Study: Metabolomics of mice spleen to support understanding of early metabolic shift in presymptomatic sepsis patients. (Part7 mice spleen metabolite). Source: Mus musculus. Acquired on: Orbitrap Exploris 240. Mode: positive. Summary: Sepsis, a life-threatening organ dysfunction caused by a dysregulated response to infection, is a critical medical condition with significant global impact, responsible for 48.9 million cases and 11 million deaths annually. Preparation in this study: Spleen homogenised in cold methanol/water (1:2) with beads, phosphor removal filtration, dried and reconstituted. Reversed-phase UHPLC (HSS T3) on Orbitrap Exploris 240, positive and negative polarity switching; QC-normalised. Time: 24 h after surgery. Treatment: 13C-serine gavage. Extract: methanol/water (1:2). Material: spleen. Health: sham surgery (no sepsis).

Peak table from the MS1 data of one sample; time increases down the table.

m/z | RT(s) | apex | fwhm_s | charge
340.198 | 301 | 4.0e5 | 3 | -
529.819 | 301 | 2.6e5 | 4 | -
387.272 | 302 | 2.0e6 | 3 | -
436.272 | 302 | 8.4e5 | 3 | -
514.226 | 302 | 8.3e5 | 3 | -
359.265 | 302 | 5.8e5 | 4 | -
347.229 | 302 | 5.4e5 | 3 | -
659.378 | 303 | 8.0e5 | 3 | 1
370.209 | 303 | 7.9e5 | 3 | 1
187.108 | 303 | 5.9e5 | 3 | -
359.240 | 303 | 5.4e5 | 3 | -
439.921 | 303 | 3.4e5 | 3 | 3
437.251 | 303 | 3.0e5 | 3 | -
459.292 | 303 | 2.7e5 | 3 | -
262.165 | 303 | 1.7e6 | 3 | 1
307.044 | 303 | 1.1e6 | 3 | 1
310.176 | 303 | 7.8e5 | 8 | 1
138.043 | 303 | 3.5e5 | 3 | -
369.013 | 303 | 3.4e5 | 3 | -
217.118 | 304 | 1.2e6 | 3 | -
412.248 | 304 | 9.8e5 | 3 | 2
258.145 | 304 | 9.5e5 | 4 | 1
540.848 | 304 | 8.7e5 | 3 | 2
359.193 | 304 | 4.7e5 | 3 | -
638.411 | 304 | 4.5e5 | 3 | -
437.267 | 304 | 3.8e5 | 3 | -
201.123 | 305 | 2.6e6 | 3 | 1
345.225 | 305 | 1.3e6 | 3 | -
274.176 | 305 | 1.3e6 | 5 | -
587.351 | 305 | 1.1e6 | 3 | 2
272.694 | 305 | 8.7e5 | 3 | -
544.382 | 305 | 7.1e5 | 3 | -
391.903 | 305 | 6.1e5 | 3 | 3
417.246 | 305 | 5.5e5 | 5 | 1
307.122 | 305 | 4.3e5 | 3 | -
492.334 | 305 | 3.1e5 | 3 | 2
427.266 | 305 | 2.2e6 | 3 | 2
402.271 | 305 | 1.9e6 | 3 | 1
314.091 | 305 | 1.6e6 | 3 | 2
437.772 | 305 | 9.4e5 | 3 | 2
223.118 | 305 | 8.4e5 | 16 | 1
391.719 | 305 | 7.0e5 | 3 | 2
627.175 | 305 | 6.4e5 | 2 | 1
333.156 | 305 | 5.1e5 | 3 | 1
199.144 | 305 | 3.8e5 | 5 | -
245.100 | 305 | 3.5e5 | 14 | -
603.766 | 305 | 2.8e5 | 3 | -
661.107 | 305 | 2.5e5 | 4 | -
630.998 | 306 | 1.2e6 | 3 | 3
269.113 | 306 | 1.1e6 | 3 | -
359.265 | 306 | 9.0e5 | 3 | -
303.166 | 306 | 7.0e5 | 3 | -
529.273 | 306 | 3.8e5 | 3 | -
446.236 | 306 | 3.0e5 | 3 | -
661.250 | 306 | 2.8e5 | 5 | -
306.081 | 307 | 1.5e6 | 3 | -
326.182 | 307 | 1.0e6 | 3 | -
488.235 | 307 | 9.8e5 | 3 | 1
276.138 | 307 | 5.2e5 | 2 | -
322.055 | 307 | 2.9e5 | 2 | -
332.182 | 307 | 1.7e6 | 3 | -
418.231 | 307 | 4.7e5 | 3 | -
596.268 | 307 | 4.3e5 | 3 | -
331.198 | 307 | 3.6e5 | 3 | -
484.954 | 308 | 1.9e6 | 3 | 3
361.245 | 308 | 1.3e6 | 3 | 1
225.121 | 308 | 8.0e5 | 3 | -
617.974 | 308 | 5.7e5 | 4 | -
207.080 | 308 | 5.4e5 | 3 | -
726.927 | 308 | 5.0e5 | 3 | 2
546.806 | 308 | 4.1e5 | 3 | 2
772.215 | 308 | 4.0e5 | 4 | 2
617.773 | 308 | 3.8e5 | 4 | -
771.965 | 308 | 3.6e5 | 3 | 2
556.236 | 308 | 3.6e5 | 3 | -
401.214 | 308 | 3.4e5 | 3 | -
618.375 | 308 | 3.3e5 | 3 | -
151.096 | 309 | 2.5e6 | 3 | 1
387.272 | 309 | 1.7e6 | 3 | 1
488.972 | 309 | 1.5e6 | 3 | 3
268.127 | 309 | 9.8e5 | 3 | -
507.979 | 309 | 9.3e5 | 3 | 3
89.060 | 309 | 8.6e5 | 3 | -
239.103 | 309 | 6.8e5 | 3 | -
147.076 | 309 | 6.1e5 | 3 | -
732.954 | 309 | 5.3e5 | 3 | 2
229.118 | 309 | 5.0e5 | 3 | -
618.175 | 309 | 4.5e5 | 4 | -
342.166 | 309 | 3.9e5 | 3 | -
340.719 | 309 | 3.5e5 | 3 | -
173.078 | 309 | 3.0e5 | 3 | -
761.466 | 309 | 3.0e5 | 3 | 2
528.800 | 309 | 2.9e5 | 3 | -
444.779 | 309 | 1.2e6 | 3 | 2
241.118 | 309 | 1.1e6 | 3 | -
296.124 | 309 | 8.9e5 | 3 | 1
258.145 | 309 | 8.5e5 | 3 | -
240.134 | 309 | 7.4e5 | 3 | -
258.174 | 309 | 6.0e5 | 3 | -
261.145 | 309 | 3.0e5 | 3 | -
368.229 | 309 | 2.7e5 | 3 | -
498.231 | 310 | 5.0e5 | 2 | -
245.113 | 310 | 3.4e5 | 3 | -
381.213 | 310 | 3.3e5 | 3 | -
451.925 | 310 | 3.2e5 | 5 | 3
187.108 | 311 | 1.7e6 | 3 | -
666.386 | 311 | 1.6e6 | 3 | 2
551.304 | 311 | 1.3e6 | 2 | -
90.055 | 311 | 9.8e5 | 3 | -
259.129 | 311 | 8.9e5 | 3 | -
444.593 | 311 | 7.3e5 | 3 | 3
114.055 | 311 | 5.7e5 | 3 | -
314.111 | 311 | 5.0e5 | 3 | -
203.103 | 311 | 3.8e5 | 3 | -
619.354 | 311 | 3.5e5 | 3 | 2
403.230 | 311 | 3.3e5 | 3 | -
677.383 | 311 | 2.9e5 | 4 | 2
455.225 | 311 | 2.9e5 | 3 | -
495.290 | 311 | 2.6e5 | 3 | -
550.223 | 311 | 2.6e6 | 3 | 1
138.049 | 311 | 2.3e6 | 4 | 1
467.225 | 311 | 1.7e6 | 3 | 1
253.118 | 311 | 1.3e6 | 3 | -
291.049 | 311 | 1.1e6 | 4 | 1
543.135 | 311 | 8.2e5 | 3 | -
369.140 | 311 | 6.6e5 | 3 | -
567.101 | 311 | 5.7e5 | 3 | 1
138.043 | 311 | 5.3e5 | 3 | -
177.087 | 311 | 4.5e5 | 5 | -
345.213 | 311 | 3.4e5 | 3 | -
604.349 | 311 | 3.1e5 | 3 | 2
137.039 | 311 | 2.5e5 | 3 | -
573.648 | 312 | 1.3e6 | 3 | 3
603.383 | 312 | 4.6e5 | 3 | -
159.028 | 312 | 4.3e5 | 5 | -
359.204 | 312 | 3.5e5 | 3 | -
537.278 | 312 | 2.5e5 | 3 | -
302.195 | 313 | 7.6e5 | 3 | -
262.645 | 313 | 6.3e5 | 3 | -
524.283 | 313 | 4.1e5 | 3 | -
457.265 | 313 | 2.5e5 | 2 | -
310.140 | 313 | 1.3e6 | 3 | -
527.980 | 313 | 1.1e6 | 3 | 3
208.133 | 313 | 1.0e6 | 5 | 1
555.252 | 313 | 5.0e5 | 3 | -
362.086 | 313 | 3.2e5 | 3 | -
244.191 | 313 | 2.7e5 | 3 | -
331.234 | 314 | 2.5e6 | 3 | 1
211.105 | 314 | 1.5e6 | 3 | -
441.209 | 314 | 1.4e6 | 3 | -
431.215 | 314 | 2.9e5 | 3 | 2
290.135 | 314 | 2.8e5 | 3 | -
377.240 | 315 | 2.5e6 | 3 | -
375.260 | 315 | 1.3e6 | 3 | -
456.220 | 315 | 1.1e6 | 2 | -
385.238 | 315 | 5.3e5 | 3 | 2
357.250 | 315 | 5.2e5 | 4 | 1
365.219 | 315 | 4.3e5 | 3 | -
354.214 | 315 | 4.0e5 | 3 | -
389.251 | 315 | 3.9e5 | 3 | -
429.188 | 315 | 3.4e5 | 3 | -
372.671 | 315 | 3.2e5 | 3 | 2
513.964 | 315 | 2.7e5 | 3 | 3
335.151 | 315 | 2.5e6 | 3 | 2
557.183 | 315 | 2.3e6 | 3 | 1
324.192 | 315 | 1.6e6 | 3 | -
302.182 | 315 | 1.4e6 | 3 | -
120.065 | 315 | 1.2e6 | 2 | -
177.102 | 315 | 1.1e6 | 3 | -
669.295 | 315 | 9.2e5 | 3 | 1
153.054 | 315 | 8.5e5 | 3 | -
345.213 | 315 | 7.6e5 | 3 | -
153.041 | 315 | 7.1e5 | 3 | -
306.060 | 315 | 6.8e5 | 3 | -
629.325 | 315 | 5.0e5 | 3 | -
135.030 | 315 | 4.5e5 | 3 | -
451.229 | 315 | 4.0e5 | 3 | -
368.029 | 315 | 3.5e5 | 3 | -
395.229 | 315 | 3.1e5 | 4 | -
239.648 | 315 | 2.9e5 | 2 | -
317.182 | 315 | 2.8e5 | 9 | -
486.231 | 316 | 1.9e6 | 3 | -
283.129 | 316 | 1.5e6 | 3 | 1
260.161 | 316 | 1.4e6 | 3 | -
241.116 | 316 | 1.0e6 | 3 | -
447.270 | 316 | 8.0e5 | 3 | 2
201.123 | 316 | 6.2e5 | 3 | -
215.660 | 316 | 4.8e5 | 3 | -
430.314 | 316 | 4.5e5 | 3 | -
709.822 | 316 | 4.5e5 | 3 | -
171.113 | 316 | 4.0e5 | 3 | -
471.220 | 316 | 2.9e5 | 3 | -
710.023 | 316 | 2.6e5 | 4 | -
359.192 | 316 | 2.6e5 | 5 | -
709.421 | 316 | 2.5e5 | 2 | -
364.742 | 317 | 1.8e6 | 3 | 2
288.155 | 317 | 7.3e5 | 3 | -
327.190 | 317 | 5.9e5 | 3 | -
709.622 | 317 | 4.1e5 | 3 | -
571.320 | 317 | 3.0e5 | 3 | -
237.090 | 317 | 2.6e5 | 3 | -
260.197 | 317 | 1.7e6 | 3 | -
333.192 | 318 | 9.6e5 | 3 | 1
346.197 | 318 | 8.1e5 | 3 | -
229.663 | 318 | 7.8e5 | 3 | 2
359.240 | 318 | 6.8e5 | 5 | 1
235.111 | 318 | 4.9e5 | 3 | -
387.272 | 318 | 4.8e5 | 3 | -
746.395 | 318 | 4.7e5 | 3 | -
551.322 | 319 | 2.4e6 | 3 | 2
367.884 | 319 | 8.9e5 | 3 | 3
661.316 | 319 | 5.9e5 | 3 | 1
414.271 | 319 | 4.9e5 | 3 | -
361.245 | 319 | 4.5e5 | 4 | -
483.286 | 319 | 4.0e5 | 3 | -
199.144 | 319 | 3.5e5 | 3 | -
317.079 | 319 | 3.4e5 | 3 | -
255.111 | 319 | 2.5e5 | 3 | -
239.137 | 319 | 2.0e6 | 3 | -
320.175 | 319 | 2.0e6 | 3 | -
455.284 | 319 | 8.1e5 | 3 | -
724.432 | 319 | 6.5e5 | 3 | -
375.239 | 319 | 5.6e5 | 3 | -
749.835 | 319 | 4.5e5 | 4 | -
218.152 | 319 | 4.5e5 | 3 | -
388.256 | 320 | 1.6e6 | 3 | -
724.030 | 320 | 1.5e6 | 3 | -
723.829 | 320 | 1.4e6 | 3 | -
116.071 | 320 | 1.3e6 | 4 | -
724.231 | 320 | 1.2e6 | 3 | -
192.138 | 320 | 8.4e5 | 5 | 1
274.140 | 320 | 7.9e5 | 3 | -
749.634 | 320 | 7.7e5 | 3 | -
543.998 | 320 | 7.1e5 | 3 | 3
723.629 | 320 | 6.8e5 | 4 | 1
749.433 | 320 | 5.5e5 | 3 | -
713.620 | 320 | 4.9e5 | 3 | -
518.266 | 320 | 4.9e5 | 3 | -
904.535 | 320 | 4.3e5 | 3 | 2
430.278 | 320 | 4.2e5 | 3 | -
603.359 | 320 | 3.9e5 | 3 | 3
302.196 | 320 | 3.9e5 | 3 | -
161.092 | 320 | 3.5e5 | 3 | -
594.851 | 320 | 2.9e5 | 3 | -
750.035 | 320 | 2.9e5 | 3 | -
714.020 | 320 | 2.8e5 | 5 | -
740.632 | 320 | 2.5e5 | 3 | -
509.688 | 320 | 2.5e5 | 3 | -
936.790 | 320 | 2.5e5 | 3 | -
359.229 | 321 | 2.2e6 | 3 | -
776.461 | 321 | 1.7e6 | 3 | 2
362.086 | 321 | 1.5e6 | 3 | -
539.327 | 321 | 1.4e6 | 3 | 3
375.188 | 321 | 1.2e6 | 3 | -
292.169 | 321 | 9.7e5 | 3 | -
297.108 | 321 | 9.4e5 | 3 | -
350.219 | 321 | 9.4e5 | 3 | -
363.753 | 321 | 9.4e5 | 3 | 2
391.183 | 321 | 8.1e5 | 3 | -
389.251 | 321 | 6.9e5 | 3 | -
311.124 | 321 | 6.8e5 | 3 | -
501.267 | 321 | 6.7e5 | 3 | -
347.192 | 321 | 5.1e5 | 3 | -
293.113 | 321 | 5.1e5 | 3 | -
452.740 | 321 | 4.8e5 | 3 | 2
388.734 | 321 | 3.9e5 | 3 | 2
385.256 | 321 | 3.6e5 | 5 | -
713.820 | 321 | 3.5e5 | 3 | -
808.485 | 321 | 3.3e5 | 2 | -
397.220 | 321 | 2.7e5 | 3 | -
434.730 | 321 | 2.7e5 | 3 | -
388.985 | 321 | 2.6e5 | 3 | -
316.127 | 321 | 1.6e6 | 3 | -
279.134 | 321 | 1.4e6 | 3 | -
294.689 | 321 | 7.8e5 | 3 | -
594.685 | 321 | 6.3e5 | 3 | 3
235.658 | 321 | 6.1e5 | 3 | -
373.281 | 321 | 5.8e5 | 3 | -
572.324 | 321 | 5.5e5 | 3 | 3
130.086 | 321 | 5.0e5 | 3 | -
470.309 | 321 | 4.4e5 | 3 | -
535.949 | 321 | 3.8e5 | 3 | 3
391.237 | 321 | 2.9e5 | 3 | -
375.260 | 321 | 2.7e5 | 3 | -
267.643 | 322 | 2.5e6 | 3 | 2
534.278 | 322 | 1.7e6 | 3 | 1
391.711 | 322 | 1.6e6 | 3 | 2
499.239 | 322 | 1.5e6 | 3 | 1
531.176 | 322 | 6.6e5 | 2 | -
290.171 | 322 | 6.2e5 | 2 | -
275.125 | 322 | 4.8e5 | 3 | -
266.092 | 322 | 4.4e5 | 3 | -
291.119 | 322 | 4.3e5 | 3 | -
556.260 | 322 | 3.6e5 | 3 | -
547.998 | 322 | 3.1e5 | 3 | 3
162.076 | 322 | 3.0e5 | 2 | -
90.055 | 322 | 2.8e5 | 3 | -
692.417 | 322 | 2.5e5 | 2 | -
584.801 | 323 | 1.0e6 | 3 | 2
442.277 | 323 | 1.0e6 | 3 | 1
565.761 | 323 | 7.4e5 | 3 | -
451.787 | 323 | 5.0e5 | 3 | -
577.181 | 323 | 2.9e5 | 3 | -
549.793 | 323 | 2.7e5 | 3 | -
338.202 | 323 | 2.5e5 | 3 | -
692.216 | 323 | 2.5e5 | 3 | -
331.234 | 323 | 2.3e6 | 3 | 1
366.214 | 323 | 1.1e6 | 3 | 1
734.030 | 323 | 5.4e5 | 3 | -
733.829 | 323 | 4.9e5 | 3 | -
459.256 | 323 | 4.2e5 | 3 | -
734.230 | 323 | 3.6e5 | 3 | -
402.271 | 323 | 3.3e5 | 3 | -
490.786 | 324 | 1.5e6 | 3 | 2
359.265 | 324 | 1.4e6 | 3 | -
517.262 | 324 | 8.2e5 | 3 | -
455.262 | 324 | 5.8e5 | 3 | 2
524.767 | 324 | 4.6e5 | 3 | -
359.242 | 324 | 3.9e5 | 2 | -
375.235 | 324 | 3.8e5 | 3 | -
411.224 | 325 | 1.8e6 | 3 | 2
485.359 | 325 | 1.0e6 | 3 | -
336.711 | 325 | 4.9e5 | 3 | -
683.875 | 325 | 4.4e5 | 4 | 2
456.587 | 325 | 2.5e5 | 3 | -
278.117 | 325 | 1.3e6 | 3 | -
706.824 | 325 | 4.1e5 | 3 | -
144.066 | 325 | 3.7e5 | 3 | -
407.229 | 325 | 2.7e5 | 6 | -
282.142 | 326 | 1.6e6 | 3 | -
656.387 | 326 | 9.8e5 | 3 | -
345.250 | 326 | 9.5e5 | 3 | -
706.623 | 326 | 8.3e5 | 3 | -
706.423 | 326 | 6.6e5 | 3 | -
656.186 | 326 | 6.4e5 | 3 | -
656.788 | 326 | 6.2e5 | 3 | -
583.284 | 326 | 5.3e5 | 3 | -
393.250 | 326 | 4.6e5 | 3 | -
343.198 | 326 | 4.6e5 | 3 | -
732.227 | 326 | 4.2e5 | 4 | -
161.092 | 326 | 4.0e5 | 3 | -
706.222 | 326 | 4.0e5 | 3 | -
656.989 | 326 | 3.9e5 | 3 | -
388.255 | 326 | 3.4e5 | 3 | -
707.025 | 326 | 2.9e5 | 3 | -
820.231 | 327 | 1.2e6 | 3 | 2
656.587 | 327 | 1.1e6 | 3 | -
391.201 | 327 | 1.0e6 | 3 | -
819.980 | 327 | 9.3e5 | 3 | 2
495.286 | 327 | 8.9e5 | 3 | 2
546.987 | 327 | 8.8e5 | 3 | 3
349.659 | 327 | 7.7e5 | 3 | -
241.118 | 327 | 6.8e5 | 3 | -
467.259 | 327 | 5.5e5 | 3 | -
298.115 | 327 | 5.3e5 | 3 | -
732.026 | 327 | 3.7e5 | 3 | -
732.428 | 327 | 3.2e5 | 3 | -
728.233 | 327 | 3.2e5 | 3 | -
259.129 | 327 | 2.9e5 | 3 | -
696.214 | 327 | 2.9e5 | 3 | -
731.826 | 327 | 2.7e5 | 2 | -
848.983 | 327 | 2.5e5 | 3 | -
338.171 | 327 | 2.1e6 | 3 | 1
360.701 | 327 | 1.7e6 | 3 | -
274.091 | 327 | 9.7e5 | 4 | -
727.833 | 327 | 4.7e5 | 3 | -
728.032 | 327 | 4.3e5 | 4 | -
606.695 | 327 | 4.0e5 | 3 | -
318.202 | 327 | 3.8e5 | 7 | -
303.095 | 327 | 3.0e5 | 3 | -
120.081 | 327 | 2.7e5 | 5 | -
444.918 | 327 | 2.5e5 | 3 | -
263.139 | 327 | 2.5e5 | 2 | -
465.292 | 328 | 1.9e6 | 3 | 2
493.644 | 328 | 1.6e6 | 3 | 3
288.203 | 328 | 1.2e6 | 3 | -
512.651 | 328 | 9.5e5 | 3 | 3
620.010 | 328 | 4.4e5 | 5 | 3
739.961 | 328 | 3.2e5 | 3 | 2
359.228 | 328 | 3.1e5 | 3 | -
727.632 | 328 | 2.6e5 | 5 | -
726.632 | 328 | 2.6e5 | 3 | -
361.199 | 329 | 1.9e6 | 3 | 1
340.198 | 329 | 8.2e5 | 3 | -
553.814 | 329 | 3.2e5 | 4 | 2
342.159 | 329 | 7.2e5 | 3 | -
401.287 | 329 | 5.2e5 | 3 | -
444.318 | 329 | 2.6e5 | 3 | -
320.175 | 330 | 2.0e6 | 3 | -
418.266 | 330 | 1.4e6 | 3 | 1
389.690 | 330 | 1.3e6 | 4 | 2
472.949 | 330 | 1.3e6 | 3 | 3
199.144 | 330 | 1.1e6 | 3 | -
310.140 | 330 | 1.1e6 | 3 | -
708.920 | 330 | 1.1e6 | 3 | 2
310.174 | 330 | 9.5e5 | 3 | -
252.159 | 330 | 6.5e5 | 6 | 1
373.706 | 330 | 5.8e5 | 3 | 2
567.677 | 330 | 5.8e5 | 3 | 3
497.275 | 330 | 4.6e5 | 3 | 2
